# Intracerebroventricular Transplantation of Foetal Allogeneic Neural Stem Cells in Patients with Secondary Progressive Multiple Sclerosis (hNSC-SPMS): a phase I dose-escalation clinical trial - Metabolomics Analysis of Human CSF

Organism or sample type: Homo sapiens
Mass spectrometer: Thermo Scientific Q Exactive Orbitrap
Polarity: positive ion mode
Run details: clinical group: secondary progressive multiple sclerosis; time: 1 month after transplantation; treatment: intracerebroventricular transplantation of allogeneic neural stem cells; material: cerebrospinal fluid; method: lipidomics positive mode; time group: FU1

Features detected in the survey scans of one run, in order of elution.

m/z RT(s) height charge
267.090 96 8.3e5 -
302.057 96 7.7e5 -
228.021 96 7.1e5 -
249.057 96 6.2e5 1
271.048 96 5.8e5 -
229.019 96 5.5e5 -
213.061 96 4.2e5 -
471.102 96 4.2e5 -
251.037 96 3.9e5 -
171.014 96 3.9e5 -
393.105 96 3.6e5 -
153.003 96 3.3e5 -
411.093 97 1.2e7 1
427.067 97 1.7e6 -
420.153 97 4.2e5 1
408.117 98 1.3e6 1
391.090 98 1.1e6 1
237.079 98 9.7e5 -
403.127 98 8.9e5 -
359.028 98 6.5e5 1
433.138 98 4.2e5 1
425.109 98 3.4e5 -
449.079 98 2.7e5 1
355.284 99 1.1e6 1
395.276 99 4.0e5 1
373.081 99 3.7e5 -
558.134 103 1.1e6 -
671.199 103 3.0e5 1
630.172 104 4.3e5 1
654.330 108 1.7e6 1
637.304 108 1.5e6 1
353.266 108 7.9e5 -
313.273 108 5.6e5 1
331.283 108 3.1e5 -
315.092 109 4.0e6 -
503.107 109 2.0e6 1
266.998 109 7.7e5 -
568.191 109 6.8e5 1
581.114 109 3.5e5 -
370.902 109 3.5e5 1
554.175 110 1.6e8 1
537.149 110 3.6e7 1
519.138 110 1.7e7 1
559.131 110 1.2e7 1
595.201 110 1.1e7 1
356.069 110 1.0e7 -
357.066 110 6.7e6 -
575.104 110 3.1e6 1
375.093 110 2.6e6 -
582.206 110 1.7e6 1
224.067 110 1.6e6 -
316.092 110 7.8e5 -
268.978 110 5.0e5 -
317.089 110 4.9e5 -
341.053 110 4.5e5 -
359.062 110 4.1e5 -
125.100 110 3.3e5 -
371.296 110 2.8e5 -
536.165 110 2.7e5 -
618.100 112 7.3e5 1
405.106 113 3.1e5 -
285.242 114 2.7e5 -
463.130 115 9.8e7 1
297.082 115 9.2e7 -
223.063 115 8.2e7 -
445.119 115 7.8e7 1
299.061 115 4.1e7 -
281.050 115 2.4e7 -
298.082 115 1.9e7 -
485.112 115 1.7e7 1
341.108 115 1.6e7 1
225.043 115 1.5e7 1
299.078 115 1.3e7 1
209.102 115 1.3e7 1
224.062 115 1.1e7 1
429.088 115 9.8e6 1
225.060 115 7.9e6 1
300.060 115 7.3e6 -
322.077 115 7.1e6 -
149.045 115 7.1e6 1
167.055 115 6.6e6 1
494.172 115 5.6e6 1
191.091 115 5.4e6 1
227.022 115 5.3e6 -
301.058 115 5.3e6 -
283.121 115 5.0e6 -
282.050 115 4.1e6 1
248.058 115 3.9e6 -
190.071 115 3.5e6 1
501.086 115 3.4e6 1
283.047 115 3.4e6 -
241.074 115 3.1e6 -
211.081 115 2.7e6 1
251.149 115 2.7e6 1
229.001 115 2.4e6 -
151.024 115 2.4e6 1
250.038 115 2.4e6 -
207.032 115 2.2e6 -
283.030 115 2.1e6 -
477.146 115 2.1e6 1
